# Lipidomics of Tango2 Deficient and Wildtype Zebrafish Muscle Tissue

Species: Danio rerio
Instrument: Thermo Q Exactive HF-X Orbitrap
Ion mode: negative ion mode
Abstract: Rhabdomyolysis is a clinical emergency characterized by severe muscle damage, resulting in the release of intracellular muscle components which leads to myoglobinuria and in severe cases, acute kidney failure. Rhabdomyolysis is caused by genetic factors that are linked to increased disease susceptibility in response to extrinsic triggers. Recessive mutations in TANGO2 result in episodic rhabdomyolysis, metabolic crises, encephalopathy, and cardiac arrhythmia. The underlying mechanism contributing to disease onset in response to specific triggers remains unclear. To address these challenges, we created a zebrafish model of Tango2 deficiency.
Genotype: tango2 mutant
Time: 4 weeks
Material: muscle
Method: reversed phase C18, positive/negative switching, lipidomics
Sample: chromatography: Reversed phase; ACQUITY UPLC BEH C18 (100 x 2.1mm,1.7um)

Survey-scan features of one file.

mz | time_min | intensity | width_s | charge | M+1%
935.7201 | 12.91 | 4.6e5 | 9 | - | -
1489.9170 | 12.91 | 3.0e5 | 17 | 1 | 103
300.9912 | 12.91 | 2.8e5 | 16 | - | -
778.5621 | 12.91 | 2.8e5 | 46 | - | -
1004.7709 | 12.91 | 2.8e5 | 11 | - | -
820.5173 | 12.91 | 2.5e5 | 15 | - | -
599.0504 | 12.91 | 2.4e5 | 12 | - | -
658.6169 | 12.93 | 1.4e6 | 5 | 1 | 41
704.6211 | 12.93 | 1.3e6 | 7 | 1 | 60
692.6584 | 12.93 | 6.3e5 | 13 | 1 | 50
885.6685 | 12.93 | 5.0e5 | 5 | - | -
987.7607 | 12.93 | 4.6e5 | 20 | - | -
816.5778 | 12.93 | 4.0e5 | 54 | - | -
990.7216 | 12.93 | 3.8e5 | 5 | - | -
998.7646 | 12.93 | 2.8e5 | 7 | 1 | 91
1007.2619 | 12.93 | 2.5e5 | 8 | - | -
864.6737 | 12.96 | 2.2e6 | 8 | 1 | 65
829.8050 | 12.96 | 1.6e6 | 8 | 1 | 61
831.8186 | 12.96 | 1.0e6 | 8 | 1 | 65
930.7077 | 12.96 | 5.1e5 | 15 | - | -
738.6636 | 12.96 | 4.3e5 | 13 | - | -
898.7404 | 12.96 | 3.5e5 | 8 | - | -
278.9865 | 12.96 | 2.1e5 | 24 | - | -
668.6219 | 12.98 | 3.2e6 | 7 | 1 | 45
622.6163 | 12.98 | 2.6e6 | 5 | 1 | 37
706.6379 | 12.98 | 1.9e6 | 12 | 1 | 55
1028.7726 | 12.98 | 8.5e5 | 5 | 1 | 74
976.7156 | 12.98 | 7.8e5 | 5 | - | -
702.6185 | 12.98 | 6.1e5 | 8 | - | -
847.8140 | 12.98 | 4.7e5 | 43 | 1 | 84
826.5612 | 12.98 | 2.9e5 | 36 | - | -
497.0240 | 12.98 | 2.2e5 | 35 | - | -
851.5652 | 12.98 | 2.2e5 | 22 | - | -
666.6424 | 13.00 | 3.0e6 | 12 | 1 | 54
824.7009 | 13.00 | 1.3e6 | 12 | 1 | 50
712.6491 | 13.00 | 1.3e6 | 12 | 1 | 52
1415.9038 | 13.00 | 1.1e6 | 23 | 1 | 89
696.6518 | 13.00 | 9.4e5 | 14 | 1 | 62
451.4529 | 13.00 | 7.4e5 | 5 | - | -
859.6533 | 13.00 | 6.4e5 | 5 | - | -
863.6773 | 13.00 | 5.1e5 | 11 | - | -
1009.7491 | 13.00 | 5.0e5 | 11 | - | -
722.6697 | 13.00 | 3.7e5 | 8 | - | -
931.8698 | 13.00 | 3.4e5 | 12 | - | -
491.0494 | 13.00 | 2.6e5 | 50 | - | -
817.6526 | 13.02 | 1.2e6 | 5 | 1 | 64
812.7014 | 13.05 | 1.7e6 | 7 | - | -
670.5932 | 13.05 | 1.6e6 | 7 | 1 | 43
858.7069 | 13.05 | 1.5e6 | 5 | - | -
863.5448 | 13.05 | 9.7e5 | 11 | - | -
1463.9031 | 13.05 | 9.0e5 | 20 | 1 | 90
814.6383 | 13.05 | 4.4e5 | 8 | - | -
378.3744 | 13.05 | 3.5e5 | 7 | - | -
216.9891 | 13.05 | 2.6e5 | 24 | - | -
283.0002 | 13.05 | 2.5e5 | 35 | - | -
206.9726 | 13.05 | 2.3e5 | 15 | - | -
397.2269 | 13.05 | 2.2e5 | 20 | - | -
784.6250 | 13.07 | 1.6e6 | 8 | 1 | 55
960.7186 | 13.07 | 1.4e6 | 10 | 1 | 57
759.4822 | 13.07 | 8.6e5 | 5 | 1 | 52
697.6132 | 13.07 | 5.2e5 | 14 | - | -
662.6479 | 13.07 | 2.8e5 | 14 | - | -
1035.7686 | 13.07 | 2.7e5 | 8 | - | -
861.6209 | 13.07 | 2.4e5 | 10 | - | -
240.9898 | 13.07 | 2.1e5 | 11 | - | -
842.7122 | 13.09 | 1.8e6 | 7 | 1 | 57
932.6909 | 13.09 | 1.1e6 | 8 | - | -
664.6270 | 13.09 | 1.0e6 | 7 | 1 | 43
959.7109 | 13.09 | 9.9e5 | 8 | - | -
870.7074 | 13.09 | 9.8e5 | 11 | - | -
878.6889 | 13.09 | 8.5e5 | 7 | - | -
986.7611 | 13.09 | 7.2e5 | 5 | - | -
843.8190 | 13.09 | 4.7e5 | 14 | 1 | 77
1011.7124 | 13.09 | 3.9e5 | 5 | - | -
1191.7836 | 13.09 | 3.7e5 | 26 | 1 | 69
748.5016 | 13.09 | 3.1e5 | 28 | - | -
720.9606 | 13.09 | 3.0e5 | 12 | - | -
569.0230 | 13.09 | 2.6e5 | 11 | - | -
860.6826 | 13.12 | 4.3e5 | 10 | - | -
477.4681 | 13.12 | 3.5e5 | 14 | - | -
324.9906 | 13.12 | 2.5e5 | 49 | - | -
415.0011 | 13.12 | 2.4e5 | 20 | - | -
401.0217 | 13.12 | 2.3e5 | 31 | - | -
537.7946 | 13.12 | 2.2e5 | 11 | - | -
443.0135 | 13.12 | 2.2e5 | 10 | - | -
933.6955 | 13.14 | 3.0e6 | 8 | 1 | 51
680.6578 | 13.14 | 2.8e6 | 7 | 1 | 49
830.6673 | 13.14 | 1.9e6 | 7 | 1 | 50
968.7338 | 13.14 | 1.9e6 | 9 | 1 | 61
726.6659 | 13.14 | 1.2e6 | 5 | 1 | 47
984.6899 | 13.14 | 1.1e6 | 7 | 1 | 54
1146.8135 | 13.14 | 7.5e5 | 5 | 1 | 65
1103.6407 | 13.14 | 4.7e5 | 5 | - | -
888.8493 | 13.14 | 4.3e5 | 31 | - | -
299.9192 | 13.14 | 4.1e5 | 12 | - | -
908.7165 | 13.14 | 4.1e5 | 12 | - | -
885.5526 | 13.14 | 2.9e5 | 12 | - | -
415.0175 | 13.14 | 2.5e5 | 7 | - | -
305.0025 | 13.14 | 2.2e5 | 47 | - | -
886.7388 | 13.16 | 2.4e6 | 5 | - | -
926.7319 | 13.16 | 9.9e5 | 7 | 1 | 60
922.7138 | 13.16 | 7.9e5 | 5 | 1 | 59
863.5051 | 13.16 | 7.9e5 | 15 | - | -
932.7417 | 13.16 | 5.6e5 | 8 | - | -
1000.7731 | 13.16 | 5.4e5 | 11 | 1 | 69
994.7512 | 13.16 | 5.3e5 | 5 | - | -
1541.9518 | 13.16 | 4.8e5 | 23 | 1 | 136
745.7457 | 13.16 | 3.3e5 | 24 | - | -
204.9892 | 13.16 | 2.5e5 | 26 | - | -
367.3583 | 13.16 | 2.5e5 | 11 | - | -
913.7412 | 13.18 | 2.9e6 | 8 | 1 | 53
853.7206 | 13.18 | 2.4e6 | 7 | - | -
1491.9370 | 13.18 | 1.3e6 | 26 | 1 | 89
824.5474 | 13.18 | 3.0e5 | 22 | - | -
680.0288 | 13.18 | 2.9e5 | 24 | - | -
773.7779 | 13.21 | 2.0e6 | 7 | 1 | 56
803.7890 | 13.21 | 1.4e6 | 7 | 1 | 66
954.7575 | 13.21 | 1.2e6 | 5 | 1 | 77
980.7742 | 13.21 | 1.2e6 | 9 | 1 | 66
1429.9207 | 13.21 | 5.3e5 | 26 | - | -
1006.7879 | 13.21 | 4.5e5 | 15 | 1 | 61
903.7120 | 13.21 | 3.4e5 | 11 | - | -
1028.8707 | 13.21 | 3.3e5 | 41 | - | -
720.4594 | 13.21 | 2.8e5 | 20 | - | -
205.8395 | 13.21 | 2.8e5 | 23 | - | -
854.6672 | 13.23 | 1.3e6 | 8 | 1 | 47
577.5945 | 13.23 | 1.1e6 | 8 | 1 | 45
892.6924 | 13.23 | 9.7e5 | 11 | 1 | 56
636.6320 | 13.23 | 6.9e5 | 11 | 1 | 66
863.5584 | 13.23 | 6.0e5 | 15 | - | -
301.6726 | 13.23 | 3.3e5 | 15 | - | -
856.5159 | 13.23 | 3.1e5 | 24 | - | -
813.0725 | 13.23 | 3.0e5 | 69 | - | -
674.6479 | 13.25 | 3.0e6 | 7 | 1 | 49
1012.7777 | 13.25 | 2.5e6 | 7 | 1 | 74
900.7148 | 13.25 | 2.0e6 | 8 | 1 | 60
904.7119 | 13.25 | 1.1e6 | 8 | - | -
859.8518 | 13.25 | 9.3e5 | 15 | 1 | 65
877.6968 | 13.25 | 9.1e5 | 9 | - | -
710.6232 | 13.25 | 8.5e5 | 5 | - | -
683.6411 | 13.25 | 5.2e5 | 11 | - | -
1038.7907 | 13.25 | 4.8e5 | 12 | - | -
266.1516 | 13.25 | 3.2e5 | 74 | - | -
864.7322 | 13.27 | 2.0e6 | 5 | 1 | 52
910.7385 | 13.27 | 1.5e6 | 7 | 1 | 60
1007.2620 | 13.27 | 3.2e5 | 27 | - | -
1391.9029 | 13.27 | 3.0e5 | 7 | - | -
541.0294 | 13.27 | 2.9e5 | 9 | - | -
1489.9188 | 13.27 | 2.9e5 | 12 | - | -
801.8115 | 13.27 | 2.6e5 | 11 | - | -
950.7619 | 13.27 | 2.5e5 | 9 | - | -
356.9978 | 13.27 | 2.3e5 | 24 | - | -
828.6531 | 13.30 | 2.4e6 | 8 | 1 | 47
711.6290 | 13.30 | 8.5e5 | 9 | - | -
793.5578 | 13.30 | 6.9e5 | 8 | 1 | 56
1430.9281 | 13.30 | 4.6e5 | 23 | - | -
864.5410 | 13.30 | 4.1e5 | 26 | - | -
323.0125 | 13.30 | 3.3e5 | 27 | - | -
373.0099 | 13.30 | 2.5e5 | 38 | - | -
773.4978 | 13.32 | 2.0e6 | 7 | 1 | 40
857.8364 | 13.32 | 9.5e5 | 13 | 1 | 68
392.3910 | 13.32 | 9.2e5 | 5 | 1 | 32
666.6418 | 13.32 | 4.3e5 | 11 | - | -
743.5536 | 13.32 | 3.7e5 | 7 | - | -
896.7184 | 13.32 | 3.2e5 | 5 | - | -
1481.8935 | 13.32 | 3.1e5 | 7 | - | -
796.0849 | 13.32 | 3.0e5 | 75 | - | -
382.9943 | 13.32 | 2.9e5 | 14 | - | -
600.6109 | 13.32 | 2.6e5 | 5 | - | -
803.5678 | 13.32 | 2.6e5 | 15 | - | -
533.7993 | 13.32 | 2.4e5 | 52 | - | -
884.7228 | 13.34 | 2.9e6 | 7 | 1 | 60
874.6939 | 13.34 | 1.9e6 | 7 | 1 | 44
1417.9214 | 13.34 | 1.9e6 | 16 | 1 | 67
875.8452 | 13.34 | 1.0e6 | 12 | 1 | 75
821.6902 | 13.34 | 1.0e6 | 5 | - | -
956.7334 | 13.34 | 8.6e5 | 11 | 1 | 62
985.7515 | 13.34 | 4.8e5 | 5 | - | -
1365.9799 | 13.34 | 3.7e5 | 71 | - | -
915.8789 | 13.34 | 3.3e5 | 23 | - | -
841.8444 | 13.34 | 2.8e5 | 5 | - | -
699.4997 | 13.34 | 2.2e5 | 23 | - | -
859.5369 | 13.34 | 2.2e5 | 9 | - | -
1465.9116 | 13.36 | 1.8e6 | 16 | 1 | 89
591.6107 | 13.36 | 1.1e6 | 24 | - | -
1014.7905 | 13.36 | 8.6e5 | 15 | 1 | 68
1011.7693 | 13.36 | 8.0e5 | 7 | - | -
905.7102 | 13.36 | 7.4e5 | 15 | - | -
710.6678 | 13.36 | 7.1e5 | 9 | - | -
592.6133 | 13.36 | 6.6e5 | 5 | - | -
721.4644 | 13.36 | 4.9e5 | 15 | 2 | 94
920.6919 | 13.36 | 3.9e5 | 9 | - | -
947.7094 | 13.36 | 3.6e5 | 9 | - | -
844.6866 | 13.36 | 3.5e5 | 14 | - | -
927.7572 | 13.36 | 3.1e5 | 7 | - | -
740.5239 | 13.36 | 2.7e5 | 15 | - | -
1037.7821 | 13.36 | 2.6e5 | 9 | - | -
703.4729 | 13.36 | 2.4e5 | 38 | - | -
695.4673 | 13.36 | 2.2e5 | 9 | - | -
870.6966 | 13.39 | 1.7e6 | 11 | 1 | 55
868.7284 | 13.39 | 1.3e6 | 11 | 1 | 57
841.7199 | 13.39 | 9.6e5 | 12 | 1 | 79
1515.9335 | 13.39 | 6.5e5 | 22 | 1 | 93
341.0032 | 13.39 | 4.0e5 | 67 | - | -
734.6689 | 13.39 | 3.6e5 | 8 | - | -
914.7326 | 13.39 | 3.6e5 | 5 | - | -
1500.9650 | 13.39 | 2.6e5 | 8 | - | -
385.0095 | 13.39 | 2.5e5 | 48 | - | -
224.8269 | 13.39 | 2.2e5 | 12 | - | -
1519.9652 | 13.41 | 1.6e6 | 38 | - | -
901.7408 | 13.41 | 8.8e5 | 11 | - | -
1544.9720 | 13.41 | 7.8e5 | 24 | - | -
988.7782 | 13.41 | 6.0e5 | 7 | - | -
563.5783 | 13.41 | 4.2e5 | 31 | - | -
787.7928 | 13.41 | 3.0e5 | 8 | - | -
688.6634 | 13.41 | 2.3e5 | 8 | - | -
855.0931 | 13.41 | 2.3e5 | 12 | - | -
871.8506 | 13.43 | 9.0e5 | 9 | 1 | 79
873.8668 | 13.43 | 7.2e5 | 8 | 1 | 61
829.7192 | 13.43 | 3.9e5 | 7 | - | -
968.7764 | 13.43 | 2.7e5 | 8 | - | -
532.7996 | 13.43 | 2.1e5 | 24 | - | -
708.6531 | 13.45 | 1.8e6 | 12 | 1 | 43
698.6259 | 13.45 | 3.2e5 | 11 | - | -
857.7306 | 13.45 | 3.0e5 | 5 | - | -
365.0030 | 13.45 | 2.8e5 | 85 | - | -
650.6476 | 13.48 | 2.3e6 | 7 | 1 | 41
938.7623 | 13.48 | 1.2e6 | 8 | 1 | 69
1543.9662 | 13.48 | 7.9e5 | 19 | - | -
902.7444 | 13.48 | 6.3e5 | 9 | - | -
900.7525 | 13.48 | 3.7e5 | 9 | - | -
575.5786 | 13.48 | 2.6e5 | 11 | - | -
694.6740 | 13.50 | 8.9e5 | 12 | 1 | 46
1431.9353 | 13.50 | 6.8e5 | 24 | 1 | 91
852.7337 | 13.50 | 5.8e5 | 9 | 1 | 69
898.7400 | 13.50 | 5.1e5 | 8 | - | -
812.6561 | 13.50 | 3.7e5 | 5 | - | -
889.8632 | 13.50 | 3.1e5 | 24 | - | -
851.5659 | 13.50 | 2.2e5 | 11 | - | -
831.8198 | 13.52 | 2.4e6 | 7 | 1 | 73
1520.9694 | 13.52 | 1.4e6 | 48 | - | -
964.7784 | 13.52 | 1.1e6 | 8 | 1 | 55
842.6670 | 13.52 | 3.3e5 | 9 | - | -
1566.9675 | 13.52 | 3.1e5 | 34 | - | -
397.2270 | 13.52 | 2.8e5 | 27 | - | -
1481.9595 | 13.52 | 2.7e5 | 7 | - | -
235.9261 | 13.52 | 2.3e5 | 23 | - | -
1470.9550 | 13.54 | 3.3e6 | 34 | - | -
910.7292 | 13.54 | 1.8e6 | 8 | 1 | 58
662.6472 | 13.54 | 1.6e6 | 12 | 1 | 46
987.7432 | 13.54 | 5.1e5 | 5 | - | -
1016.8054 | 13.54 | 3.1e5 | 24 | - | -
206.9724 | 13.54 | 2.4e5 | 23 | - | -
1175.8465 | 13.57 | 5.9e5 | 4 | - | -
929.8937 | 13.57 | 3.8e5 | 15 | 1 | 82
734.4742 | 13.57 | 3.4e5 | 13 | - | -
385.0091 | 13.57 | 2.9e5 | 19 | - | -
540.7894 | 13.57 | 2.2e5 | 15 | - | -
934.7084 | 13.59 | 1.4e6 | 7 | 1 | 59
918.7191 | 13.59 | 1.4e6 | 11 | 1 | 57
996.7653 | 13.59 | 5.5e5 | 7 | 1 | 63
724.6833 | 13.59 | 3.8e5 | 11 | - | -
692.6583 | 13.59 | 3.5e5 | 5 | - | -
1467.9337 | 13.61 | 2.5e6 | 36 | 1 | 71
1419.9373 | 13.61 | 2.5e6 | 22 | 1 | 78
982.7881 | 13.61 | 1.9e6 | 5 | 1 | 59
961.7269 | 13.61 | 1.2e6 | 8 | 1 | 61
1517.9506 | 13.61 | 1.1e6 | 42 | 1 | 79
1452.9670 | 13.61 | 7.4e5 | 26 | - | -
858.6990 | 13.61 | 5.8e5 | 9 | - | -
1393.9213 | 13.61 | 3.9e5 | 13 | 1 | 74
664.6605 | 13.61 | 3.4e5 | 9 | - | -
711.6729 | 13.61 | 2.7e5 | 9 | - | -
926.7589 | 13.61 | 2.5e5 | 11 | - | -
1028.8063 | 13.61 | 2.4e5 | 11 | - | -
308.9972 | 13.61 | 2.4e5 | 7 | - | -
722.4722 | 13.63 | 1.2e6 | 13 | 2 | 75
845.8357 | 13.63 | 9.6e5 | 5 | 1 | 61
1008.8063 | 13.63 | 6.2e5 | 8 | - | -
908.7587 | 13.63 | 5.6e5 | 5 | - | -
708.6889 | 13.63 | 5.2e5 | 11 | - | -
332.9968 | 13.63 | 2.5e5 | 58 | - | -
1544.8657 | 13.63 | 2.3e5 | 12 | - | -
911.1454 | 13.63 | 2.2e5 | 19 | - | -
882.6986 | 13.65 | 5.7e5 | 8 | - | -
1040.8048 | 13.65 | 3.3e5 | 9 | - | -
1483.9043 | 13.65 | 2.8e5 | 8 | - | -
787.7916 | 13.65 | 2.7e5 | 9 | - | -
815.8248 | 13.68 | 1.6e6 | 7 | 1 | 57
901.9010 | 13.68 | 7.1e5 | 7 | 1 | 68
747.4800 | 13.68 | 5.3e5 | 7 | 2 | 143
864.5387 | 13.68 | 4.3e5 | 40 | - | -
826.5610 | 13.68 | 3.0e5 | 25 | - | -
1482.9543 | 13.68 | 2.9e5 | 11 | - | -
455.0130 | 13.68 | 2.5e5 | 13 | - | -
857.5181 | 13.68 | 2.5e5 | 31 | - | -
1521.9806 | 13.70 | 2.4e6 | 21 | 1 | 87
882.7433 | 13.70 | 2.3e6 | 5 | 1 | 60
855.7361 | 13.70 | 1.5e6 | 7 | 1 | 59
1546.9854 | 13.70 | 6.6e5 | 17 | - | -
928.7505 | 13.70 | 6.0e5 | 5 | - | -
830.5940 | 13.70 | 3.2e5 | 11 | - | -
367.0345 | 13.70 | 2.9e5 | 85 | - | -
301.6637 | 13.70 | 2.5e5 | 15 | - | -
1535.9342 | 13.70 | 2.3e5 | 12 | - | -
971.9409 | 13.70 | 2.2e5 | 8 | - | -
915.7578 | 13.72 | 1.5e6 | 8 | 1 | 54
959.7549 | 13.72 | 7.6e5 | 11 | - | -
952.7751 | 13.72 | 7.1e5 | 15 | 1 | 81
898.7295 | 13.72 | 6.1e5 | 11 | - | -
1074.8141 | 13.72 | 6.1e5 | 7 | - | -
748.6841 | 13.72 | 5.9e5 | 7 | - | -
1457.9520 | 13.72 | 4.6e5 | 27 | 1 | 80
612.0394 | 13.72 | 3.1e5 | 34 | - | -
264.9905 | 13.72 | 2.6e5 | 36 | - | -
978.7947 | 13.72 | 2.4e5 | 12 | - | -
856.6842 | 13.74 | 9.9e5 | 8 | 1 | 62
1034.8184 | 13.74 | 7.4e5 | 5 | 1 | 63
899.8809 | 13.74 | 7.2e5 | 15 | 1 | 65
824.5471 | 13.74 | 4.4e5 | 13 | - | -
851.5644 | 13.74 | 3.2e5 | 11 | - | -
791.4693 | 13.74 | 3.0e5 | 56 | - | -
358.9941 | 13.74 | 2.1e5 | 36 | - | -
619.6419 | 13.77 | 1.1e6 | 9 | 1 | 51
1545.9782 | 13.77 | 7.7e5 | 30 | - | -
859.8515 | 13.77 | 4.2e5 | 5 | - | -
1407.9371 | 13.77 | 3.0e5 | 20 | 1 | 117
931.9070 | 13.77 | 2.8e5 | 19 | - | -
722.6694 | 13.79 | 2.6e6 | 7 | 1 | 44
676.6634 | 13.79 | 1.8e6 | 7 | 1 | 43
912.7542 | 13.79 | 8.0e5 | 5 | - | -
917.8907 | 13.79 | 7.2e5 | 8 | 1 | 77
712.6394 | 13.79 | 5.4e5 | 5 | - | -
460.1554 | 13.79 | 2.1e5 | 19 | - | -
958.7513 | 13.81 | 1.1e6 | 12 | - | -
1433.9536 | 13.81 | 1.0e6 | 16 | 1 | 91
1395.9365 | 13.81 | 5.9e5 | 15 | 1 | 78
1483.9706 | 13.81 | 5.0e5 | 19 | 1 | 91
896.7576 | 13.81 | 3.9e5 | 9 | - | -
839.0900 | 13.81 | 3.7e5 | 59 | - | -
331.0001 | 13.81 | 2.4e5 | 35 | - | -
361.0091 | 13.81 | 2.2e5 | 25 | - | -
913.8973 | 13.83 | 8.8e5 | 7 | 1 | 61
832.6753 | 13.83 | 6.9e5 | 5 | 1 | 55
915.9139 | 13.83 | 6.6e5 | 9 | 1 | 91
855.0920 | 13.83 | 2.6e5 | 13 | - | -
300.9910 | 13.83 | 2.3e5 | 28 | - | -
1421.9521 | 13.86 | 3.0e6 | 17 | 1 | 74
216.9888 | 13.86 | 2.9e5 | 23 | - | -
966.7918 | 13.88 | 2.6e6 | 7 | 1 | 70
633.6576 | 13.88 | 1.5e6 | 8 | 1 | 33
1454.9823 | 13.88 | 9.4e5 | 25 | - | -
940.7777 | 13.88 | 9.2e5 | 7 | 1 | 62
301.6926 | 13.88 | 5.5e5 | 16 | - | -
992.8075 | 13.88 | 4.4e5 | 7 | 1 | 73
218.8676 | 13.90 | 8.3e5 | 19 | - | -
223.8391 | 13.90 | 3.4e5 | 39 | - | -
224.8267 | 13.90 | 2.4e5 | 24 | - | -
723.4806 | 13.92 | 3.0e6 | 11 | 2 | 69
736.4882 | 13.92 | 1.1e6 | 17 | 2 | 103
710.4730 | 13.92 | 4.4e5 | 11 | - | -
455.0133 | 13.92 | 2.8e5 | 33 | - | -
873.8671 | 13.94 | 1.9e6 | 7 | 1 | 56
748.4879 | 13.94 | 1.1e6 | 11 | 2 | 121
735.4809 | 13.94 | 7.5e5 | 16 | 2 | 88
722.7060 | 13.94 | 6.1e5 | 7 | - | -
846.0821 | 13.94 | 3.7e5 | 118 | - | -
861.6798 | 13.97 | 2.2e6 | 7 | - | -
998.7814 | 13.97 | 7.2e5 | 7 | 1 | 67
981.8093 | 13.97 | 3.6e5 | 11 | - | -
519.0261 | 13.97 | 2.2e5 | 17 | - | -
324.9901 | 13.97 | 2.2e5 | 33 | - | -
1523.9962 | 13.99 | 2.2e6 | 21 | 1 | 77
1459.9683 | 13.99 | 7.6e5 | 36 | 1 | 67
1409.9529 | 13.99 | 4.5e5 | 21 | - | -
971.9397 | 13.99 | 4.0e5 | 16 | - | -
690.6807 | 13.99 | 2.6e5 | 8 | - | -
861.0542 | 13.99 | 2.2e5 | 12 | - | -
912.7447 | 14.01 | 1.1e6 | 7 | 1 | 51
946.7502 | 14.01 | 6.3e5 | 5 | - | -
1504.9970 | 14.01 | 5.2e5 | 21 | 1 | 76
411.0059 | 14.01 | 3.6e5 | 9 | - | -
761.9955 | 14.01 | 3.5e5 | 7 | - | -
823.0745 | 14.01 | 3.5e5 | 38 | - | -
647.6732 | 14.01 | 3.4e5 | 11 | - | -
878.0792 | 14.01 | 2.7e5 | 34 | - | -
1028.8715 | 14.01 | 2.4e5 | 13 | - | -
972.7660 | 14.03 | 2.0e6 | 8 | 1 | 51
1435.9668 | 14.03 | 1.3e6 | 17 | 1 | 72
980.8113 | 14.03 | 2.8e5 | 8 | - | -
344.9965 | 14.03 | 2.7e5 | 40 | - | -
248.9958 | 14.03 | 2.6e5 | 150 | - | -
318.9998 | 14.03 | 2.3e5 | 23 | - | -
887.8814 | 14.06 | 7.7e5 | 7 | 1 | 73
1547.9929 | 14.06 | 5.6e5 | 35 | 1 | 52
356.9978 | 14.06 | 2.4e5 | 28 | - | -
381.0153 | 14.06 | 2.3e5 | 9 | - | -
355.0195 | 14.06 | 2.2e5 | 8 | - | -
1485.9855 | 14.08 | 6.5e5 | 15 | 1 | 77
943.9463 | 14.08 | 6.5e5 | 9 | 1 | 64
